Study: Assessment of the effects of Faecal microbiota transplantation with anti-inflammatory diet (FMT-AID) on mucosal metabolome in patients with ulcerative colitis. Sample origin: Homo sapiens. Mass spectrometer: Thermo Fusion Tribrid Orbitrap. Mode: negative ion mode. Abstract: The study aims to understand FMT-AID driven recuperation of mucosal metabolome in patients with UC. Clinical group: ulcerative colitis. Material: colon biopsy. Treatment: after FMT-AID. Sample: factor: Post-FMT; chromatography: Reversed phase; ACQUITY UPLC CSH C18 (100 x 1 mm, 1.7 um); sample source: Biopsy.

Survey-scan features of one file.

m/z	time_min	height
270.1461	4.42	1.9e4
426.0687	4.42	1.7e4
399.1508	4.42	1.3e4
497.9922	4.42	1.2e4
191.0827	4.42	9.6e3
379.9900	4.42	8.8e3
416.2152	4.42	7.3e3
188.8876	4.42	7.2e3
671.0783	4.42	6.8e3
497.1021	4.45	7.6e4
639.1189	4.45	6.4e4
217.1194	4.45	5.1e4
418.1946	4.45	4.6e4
609.1082	4.45	4.6e4
445.5801	4.45	4.0e4
235.0725	4.45	3.0e4
296.1002	4.45	2.7e4
65.2362	4.45	2.3e4
300.1818	4.45	1.9e4
680.2648	4.45	1.8e4
460.2417	4.45	1.4e4
519.0839	4.45	1.1e4
561.1690	4.45	9.6e3
316.0398	4.45	8.4e3
244.1304	4.48	4.2e4
253.0832	4.48	3.7e4
112.0402	4.48	2.9e4
327.0948	4.48	1.7e4
374.1572	4.48	8.8e3
100.0038	4.48	8.1e3
366.1308	4.51	7.9e4
422.0262	4.51	7.5e4
395.0071	4.51	3.4e4
418.0135	4.51	2.0e4
470.2259	4.51	1.2e4
689.0744	4.51	9.6e3
298.0699	4.54	6.8e4
302.1182	4.54	3.4e4
462.2209	4.54	2.0e4
275.9188	4.54	1.8e4
209.0569	4.54	1.7e4
222.9848	4.54	1.5e4
300.1566	4.54	1.4e4
248.0236	4.54	1.4e4
258.0055	4.54	1.3e4
212.9975	4.54	1.1e4
162.9336	4.54	1.0e4
437.8486	4.54	1.0e4
274.9958	4.54	8.6e3
95.0249	4.54	7.9e3
150.9799	4.54	7.1e3
304.0788	4.57	4.5e4
278.1148	4.57	4.2e4
241.0831	4.57	3.9e4
277.0598	4.57	3.5e4
402.1996	4.57	2.9e4
165.0418	4.57	2.6e4
275.8799	4.57	2.3e4
219.0776	4.57	1.3e4
346.1622	4.57	9.1e3
240.9030	4.57	8.4e3
300.0664	4.57	8.1e3
626.2432	4.60	7.1e4
301.1519	4.60	3.4e4
673.0797	4.60	2.4e4
236.9296	4.60	2.2e4
284.1618	4.60	1.9e4
237.9078	4.60	1.1e4
440.2882	4.60	7.8e3
356.8307	4.60	7.4e3
232.9351	4.60	6.2e3
403.1837	4.60	6.1e3
219.9312	4.60	5.9e3
164.0352	4.63	5.0e4
146.9232	4.63	2.8e4
271.0760	4.63	2.5e4
158.9409	4.63	1.9e4
389.0687	4.63	1.9e4
262.0392	4.63	1.5e4
219.0875	4.63	1.3e4
237.9304	4.63	1.1e4
143.9338	4.63	1.0e4
359.8713	4.63	8.9e3
327.8594	4.63	8.4e3
459.2211	4.63	8.0e3
225.0171	4.63	7.7e3
186.0408	4.63	7.5e3
299.0733	4.63	7.4e3
293.1145	4.66	4.3e4
447.1922	4.66	2.7e4
611.1360	4.66	2.5e4
489.2318	4.66	2.5e4
246.8866	4.66	2.4e4
299.0635	4.66	2.2e4
326.1248	4.66	2.1e4
145.9235	4.66	2.0e4
436.1728	4.66	1.9e4
369.1306	4.66	1.1e4
394.1256	4.66	1.0e4
508.8766	4.66	9.4e3
142.9289	4.66	9.3e3
195.9891	4.66	7.3e3
148.9389	4.66	6.9e3
201.1245	4.69	1.0e5
303.0600	4.69	7.5e4
595.1424	4.69	6.9e4
244.0286	4.69	6.3e4
379.9951	4.69	1.7e4
269.1121	4.69	1.6e4
258.1461	4.69	1.6e4
447.2099	4.69	1.0e4
299.9193	4.69	1.0e4
653.1026	4.69	8.5e3
277.8769	4.69	7.3e3
154.9961	4.69	6.1e3
225.0882	4.72	4.2e4
314.1724	4.72	3.9e4
90.9935	4.72	3.5e4
448.1840	4.72	2.6e4
226.0697	4.72	2.0e4
371.0475	4.72	1.7e4
365.0306	4.72	1.6e4
246.9681	4.72	1.5e4
143.0712	4.72	1.4e4
173.5394	4.72	1.2e4
279.0624	4.72	1.1e4
182.0751	4.72	1.1e4
332.0315	4.72	8.7e3
297.0730	4.72	8.0e3
161.0818	4.72	7.7e3
182.0458	4.72	7.5e3
291.8652	4.72	7.5e3
248.9189	4.72	7.3e3
199.0013	4.72	7.0e3
201.1133	4.72	6.6e3
440.9766	4.72	6.4e3
255.0964	4.75	3.8e4
410.0473	4.75	1.7e4
158.0458	4.75	1.1e4
423.0020	4.75	1.1e4
231.8714	4.75	6.6e3
323.0839	4.75	6.5e3
165.0192	4.75	5.8e3
396.8914	4.75	5.7e3
309.1093	4.78	6.1e4
449.5883	4.78	4.3e4
161.9356	4.78	3.6e4
206.9727	4.78	3.2e4
376.0666	4.78	2.8e4
196.9855	4.78	2.5e4
371.9012	4.78	2.4e4
481.1072	4.78	2.2e4
640.1027	4.78	2.1e4
279.1352	4.78	2.0e4
291.8838	4.78	1.3e4
302.1723	4.78	1.1e4
183.0662	4.78	6.6e3
221.0932	4.81	1.1e5
303.9137	4.81	4.1e4
231.1351	4.81	2.0e4
156.0665	4.81	1.9e4
236.0790	4.81	1.8e4
235.1089	4.81	1.7e4
245.0967	4.81	1.1e4
139.0399	4.81	8.4e3
433.8717	4.81	7.5e3
596.1265	4.81	7.3e3
374.1571	4.84	3.9e4
380.1466	4.84	2.0e4
334.1412	4.84	1.9e4
343.1625	4.84	1.4e4
233.9469	4.84	1.1e4
141.0556	4.84	1.0e4
227.8944	4.84	1.0e4
304.1516	4.84	9.6e3
272.1618	4.84	8.7e3
286.9085	4.84	7.8e3
368.1693	4.87	3.2e4
410.1954	4.87	2.5e4
495.0864	4.87	2.1e4
550.0916	4.87	1.4e4
445.1043	4.87	1.3e4
325.9012	4.87	7.8e3
245.1144	4.90	7.0e4
457.5857	4.90	4.3e4
146.9232	4.90	3.2e4
648.2377	4.90	1.9e4
281.1120	4.90	1.8e4
387.0256	4.90	1.7e4
112.9873	4.90	1.1e4
306.0767	4.90	6.0e3
208.0544	4.90	5.7e3
464.2503	4.93	5.1e4
91.0131	4.93	4.2e4
277.1196	4.93	4.0e4
318.0289	4.93	2.5e4
227.1038	4.93	2.0e4
354.0785	4.93	1.5e4
207.0874	4.93	1.3e4
254.0803	4.93	1.3e4
